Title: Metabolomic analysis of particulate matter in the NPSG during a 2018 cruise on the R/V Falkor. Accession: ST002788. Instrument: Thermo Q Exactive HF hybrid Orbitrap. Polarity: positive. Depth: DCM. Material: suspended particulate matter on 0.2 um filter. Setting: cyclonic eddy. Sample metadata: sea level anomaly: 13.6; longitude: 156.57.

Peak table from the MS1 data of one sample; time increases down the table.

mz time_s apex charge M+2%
289.165 402 6.3e4 - -
173.081 402 6.2e4 - -
215.065 404 1.1e5 - -
190.013 405 1.2e5 - -
138.028 405 1.1e5 - -
240.123 405 7.5e4 - -
402.249 405 7.0e4 - -
354.212 405 6.8e4 - -
259.077 405 6.3e4 - -
168.102 406 1.5e5 - -
153.041 406 1.4e5 - -
146.154 406 9.5e4 - -
184.105 407 7.3e4 - -
149.060 407 5.5e4 - -
250.129 408 1.2e5 - -
194.085 408 1.1e5 - -
243.159 408 6.2e4 - -
190.107 409 2.5e5 - -
295.190 409 7.4e4 - -
319.195 409 5.6e4 - -
113.071 410 7.0e4 - -
168.069 411 2.8e5 - -
206.139 411 1.3e5 - -
165.062 411 9.5e4 - -
105.045 411 6.2e4 - -
329.196 411 6.0e4 - -
63.064 412 1.5e5 - -
357.191 412 6.4e4 - -
253.105 413 1.1e5 - -
137.984 413 1.1e5 - -
112.087 413 1.1e5 - -
311.147 413 1.0e5 - -
122.071 413 8.1e4 - -
123.007 413 8.1e4 - -
152.082 413 7.2e4 - -
73.077 413 7.1e4 - -
116.119 413 6.8e4 - -
284.149 413 5.9e4 - -
140.071 413 5.8e4 - -
122.032 413 5.8e4 - -
101.079 413 5.6e4 - -
181.105 414 1.4e5 - -
103.956 414 8.7e4 - -
232.118 414 6.5e4 - -
97.040 414 6.4e4 - -
432.260 414 6.3e4 - -
300.181 416 7.1e4 - -
72.081 417 3.0e5 - -
179.143 417 7.7e4 - -
83.050 417 7.7e4 - -
338.181 417 6.3e4 - -
222.149 417 6.2e4 - -
117.103 418 5.7e4 - -
221.023 419 6.1e4 - -
381.231 419 6.0e4 - -
264.181 419 5.6e4 - -
448.254 419 6.8e4 - -
237.987 419 6.7e4 - -
318.227 419 6.5e4 - -
84.081 419 6.2e4 - -
75.100 419 5.7e4 - -
85.029 419 5.4e4 - -
87.056 420 6.4e4 - -
218.102 420 6.2e4 - -
268.154 420 5.8e4 - -
235.132 420 5.0e4 - -
297.132 420 4.7e4 - -
125.130 421 7.7e4 - -
331.175 421 6.2e4 - -
203.091 421 6.0e4 - -
80.132 422 3.5e5 - -
424.254 422 6.9e4 - -
434.239 422 6.4e4 - -
172.181 422 5.4e4 - -
402.249 423 6.2e4 - -
96.089 424 5.6e4 - -
158.154 425 1.6e5 - -
198.124 425 1.5e5 - -
228.134 425 6.6e4 - -
123.007 425 5.4e4 - -
199.042 426 1.4e5 - -
125.045 426 1.1e5 - -
155.982 426 9.6e4 - -
147.984 426 8.5e4 - -
366.249 426 5.6e4 - -
396.223 427 5.9e4 - -
90.055 428 7.6e4 - -
191.074 429 4.5e4 - -
160.133 429 1.4e5 - -
105.045 429 5.3e4 - -
281.138 429 5.1e4 - -
124.038 430 8.5e4 - -
140.038 430 8.3e4 - -
165.063 430 6.3e4 - -
152.047 430 6.1e4 - -
113.071 430 6.0e4 - -
264.181 430 5.3e4 - -
357.191 430 5.3e4 - -
258.170 430 5.3e4 - -
251.985 430 4.9e4 - -
161.133 430 4.7e4 - -
123.117 431 2.0e5 - -
200.092 431 5.4e4 - -
327.142 431 5.0e4 - -
140.021 432 1.1e5 - -
253.105 432 6.3e4 - -
183.113 432 6.3e4 - -
188.092 432 5.3e4 - -
96.089 432 5.0e4 - -
127.112 432 4.8e4 - -
313.000 433 1.1e5 - -
187.144 433 8.7e4 - -
251.164 433 6.9e4 - -
434.239 433 6.5e4 - -
227.091 433 6.4e4 - -
273.170 433 6.3e4 - -
220.154 433 5.5e4 - -
71.050 433 5.3e4 - -
88.040 434 5.6e4 - -
97.040 434 5.5e4 - -
167.143 435 6.1e4 - -
75.100 438 6.0e4 - -
300.181 438 5.5e4 - -
154.050 439 5.5e4 - -
112.040 440 4.9e4 - -
110.097 440 4.4e4 - -
155.070 441 1.7e5 - -
156.079 441 8.5e4 - -
168.044 441 6.5e4 - -
422.239 441 6.1e4 - -
344.207 441 5.5e4 - -
198.113 441 5.5e4 - -
109.076 442 1.4e5 - -
329.196 442 5.3e4 - -
259.154 442 5.2e4 - -
167.118 442 5.0e4 - -
256.154 442 4.7e4 - -
101.079 442 4.7e4 - -
391.284 442 4.7e4 - -
283.283 442 4.6e4 - -
142.054 443 8.0e4 - -
147.092 443 5.2e4 - -
224.948 444 4.4e4 - -
366.051 445 8.3e4 - -
204.964 446 1.3e5 - -
373.095 446 1.0e5 - -
222.149 446 5.7e4 - -
221.154 446 5.0e4 - -
281.139 446 5.0e4 - -
237.112 446 4.6e4 - -
290.860 446 4.2e4 - -
142.086 447 6.6e4 - -
278.211 447 5.1e4 - -
111.067 447 4.4e4 - -
176.128 448 3.5e5 - -
143.070 448 7.8e4 - -
192.123 448 6.3e4 - -
284.149 448 5.1e4 - -
77.110 450 3.5e5 - -
76.103 450 8.9e4 - -
181.127 450 1.4e5 - -
229.978 452 2.2e5 - -
285.904 452 1.2e5 - -
202.967 452 1.1e5 - -
218.102 452 6.3e4 - -
247.166 452 5.8e4 - -
348.238 452 5.5e4 - -
117.102 452 5.3e4 - -
325.164 452 4.6e4 - -
184.956 453 3.5e5 - -
213.112 453 1.4e5 - -
200.933 453 1.2e5 - -
242.946 453 8.7e4 - -
244.944 453 8.0e4 - -
185.154 453 6.8e4 - -
242.880 453 6.2e4 - -
274.201 453 5.8e4 - -
404.264 453 5.7e4 - -
404.228 453 5.6e4 - -
271.190 453 5.5e4 - -
154.050 453 5.4e4 - -
126.091 453 5.0e4 - -
258.170 453 4.7e4 - -
202.931 454 1.0e5 - -
285.971 454 9.2e4 - -
245.991 454 7.6e4 - -
397.757 454 6.6e4 - -
169.097 454 6.3e4 - -
299.884 454 5.7e4 - -
289.164 454 5.4e4 - -
318.227 454 5.2e4 - -
243.159 454 5.1e4 - -
232.118 454 5.0e4 - -
344.207 454 5.0e4 - -
153.066 454 4.9e4 - -
448.254 454 4.3e4 - -
221.154 454 4.0e4 - -
165.071 455 3.3e5 - -
194.118 455 2.7e5 - -
243.958 455 2.2e5 - -
